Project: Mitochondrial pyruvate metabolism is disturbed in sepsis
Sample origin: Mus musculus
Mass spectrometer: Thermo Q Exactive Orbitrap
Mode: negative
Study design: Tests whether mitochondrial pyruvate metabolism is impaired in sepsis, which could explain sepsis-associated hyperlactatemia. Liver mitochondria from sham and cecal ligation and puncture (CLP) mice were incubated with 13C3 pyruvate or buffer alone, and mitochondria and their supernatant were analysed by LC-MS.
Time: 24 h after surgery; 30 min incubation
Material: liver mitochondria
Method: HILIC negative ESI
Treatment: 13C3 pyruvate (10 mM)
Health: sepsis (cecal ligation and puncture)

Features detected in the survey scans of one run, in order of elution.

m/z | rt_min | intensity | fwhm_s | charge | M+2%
386.020 | 5.04 | 1.5e6 | 87 | - | -
682.128 | 5.04 | 7.5e5 | 42 | - | -
222.044 | 5.04 | 5.8e5 | 52 | - | -
121.029 | 5.05 | 1.3e6 | 4 | - | -
211.063 | 5.07 | 3.0e6 | 4 | 1 | -
155.002 | 5.07 | 1.6e6 | 4 | - | -
161.045 | 5.08 | 5.0e6 | 12 | - | -
116.928 | 5.08 | 3.2e6 | 6 | - | -
114.056 | 5.08 | 2.4e6 | 5 | - | -
119.035 | 5.08 | 2.4e6 | 7 | - | -
103.040 | 5.08 | 1.3e6 | 17 | - | -
439.118 | 5.09 | 5.5e6 | 68 | - | -
115.040 | 5.09 | 1.5e6 | 12 | - | -
546.288 | 5.10 | 6.9e6 | 46 | 1 | -
208.070 | 5.10 | 5.6e6 | 7 | 1 | -
384.025 | 5.10 | 4.0e6 | 87 | - | -
533.077 | 5.10 | 9.5e5 | 52 | - | -
208.033 | 5.10 | 7.3e5 | 6 | - | -
616.330 | 5.10 | 7.0e5 | 61 | - | -
308.989 | 5.11 | 1.6e6 | 58 | 1 | -
305.994 | 5.11 | 9.9e5 | 57 | - | -
208.076 | 5.11 | 7.3e5 | 5 | 1 | -
206.049 | 5.12 | 6.9e5 | 47 | - | -
211.071 | 5.13 | 6.4e5 | 44 | - | -
79.957 | 5.14 | 1.2e7 | 13 | - | -
114.056 | 5.14 | 2.2e6 | 3 | - | -
122.025 | 5.14 | 1.3e6 | 23 | 1 | -
119.035 | 5.15 | 2.0e6 | 7 | - | -
121.029 | 5.15 | 1.4e6 | 9 | - | -
419.140 | 5.15 | 1.3e6 | 51 | 1 | 17
93.972 | 5.15 | 6.1e5 | 7 | - | -
307.988 | 5.16 | 1.6e7 | 5 | - | -
419.131 | 5.16 | 6.8e6 | 53 | - | -
440.121 | 5.16 | 8.8e5 | 56 | - | -
534.075 | 5.16 | 7.7e5 | 54 | - | -
441.114 | 5.16 | 5.3e5 | 60 | - | -
420.135 | 5.19 | 1.1e6 | 50 | - | -
308.992 | 5.19 | 1.0e6 | 55 | - | -
208.143 | 5.19 | 6.1e5 | 3 | - | -
211.063 | 5.20 | 2.9e6 | 3 | - | -
417.122 | 5.20 | 5.2e5 | 19 | - | -
155.002 | 5.21 | 2.1e6 | 5 | - | -
156.012 | 5.21 | 2.0e6 | 4 | - | -
235.973 | 5.22 | 7.8e6 | 19 | - | -
161.045 | 5.22 | 5.4e6 | 129 | - | -
156.103 | 5.22 | 3.6e6 | 32 | - | -
101.024 | 5.22 | 2.8e6 | 32 | - | -
94.030 | 5.22 | 1.7e6 | 8 | - | -
140.108 | 5.22 | 1.6e6 | 13 | - | -
115.040 | 5.22 | 1.5e6 | 5 | - | -
93.972 | 5.25 | 6.2e5 | 10 | - | -
208.070 | 5.26 | 5.3e6 | 23 | - | -
79.956 | 5.27 | 4.7e5 | 5 | - | -
385.023 | 5.29 | 2.8e6 | 94 | - | -
307.988 | 5.30 | 1.5e7 | 13 | - | -
94.030 | 5.32 | 1.3e6 | 8 | - | -
208.143 | 5.33 | 6.0e5 | 5 | - | -
79.957 | 5.34 | 1.1e7 | 8 | - | -
211.063 | 5.34 | 2.7e6 | 5 | 1 | -
156.012 | 5.34 | 1.8e6 | 9 | 1 | 7
140.108 | 5.34 | 1.5e6 | 3 | - | -
115.040 | 5.35 | 1.5e6 | 12 | - | -
208.096 | 5.35 | 6.9e5 | 12 | - | -
208.145 | 5.35 | 5.1e5 | 3 | - | -
155.002 | 5.40 | 2.0e6 | 11 | - | -
94.030 | 5.40 | 1.4e6 | 3 | - | -
119.035 | 5.41 | 2.1e6 | 9 | - | -
357.999 | 5.43 | 9.0e5 | 83 | - | -
208.060 | 5.44 | 6.8e6 | 19 | - | -
116.928 | 5.44 | 4.2e6 | 18 | - | -
155.002 | 5.44 | 2.1e6 | 5 | - | -
134.895 | 5.44 | 1.1e6 | 37 | - | -
211.063 | 5.45 | 2.5e6 | 6 | - | -
210.071 | 5.45 | 1.6e6 | 22 | - | -
562.284 | 5.47 | 6.4e5 | 48 | - | -
121.029 | 5.48 | 1.3e6 | 10 | - | -
93.972 | 5.48 | 5.6e5 | 18 | - | -
366.052 | 5.48 | 5.0e5 | 87 | - | -
79.957 | 5.49 | 8.8e6 | 2 | - | -
208.144 | 5.50 | 5.5e5 | 7 | - | -
579.282 | 5.51 | 6.9e5 | 59 | - | -
155.002 | 5.53 | 2.2e6 | 3 | - | -
115.921 | 5.53 | 1.4e6 | 23 | - | -
79.957 | 5.54 | 1.1e7 | 11 | - | -
235.973 | 5.54 | 7.9e6 | 5 | - | -
116.928 | 5.54 | 4.3e6 | 4 | - | -
211.063 | 5.54 | 2.7e6 | 3 | - | -
119.035 | 5.54 | 2.3e6 | 6 | 1 | -
156.012 | 5.54 | 2.1e6 | 13 | - | -
140.108 | 5.54 | 1.9e6 | 13 | - | -
306.040 | 5.55 | 1.8e6 | 65 | - | -
116.928 | 5.57 | 3.8e6 | 2 | - | -
618.346 | 5.57 | 7.6e5 | 87 | 1 | -
79.957 | 5.58 | 1.0e7 | 10 | - | -
270.064 | 5.64 | 4.8e5 | 41 | - | -
208.033 | 5.65 | 7.3e5 | 7 | - | -
208.077 | 5.65 | 6.5e5 | 10 | - | -
208.071 | 5.66 | 2.8e6 | 9 | 1 | -
578.279 | 5.66 | 2.6e6 | 65 | - | -
156.012 | 5.66 | 2.1e6 | 87 | - | -
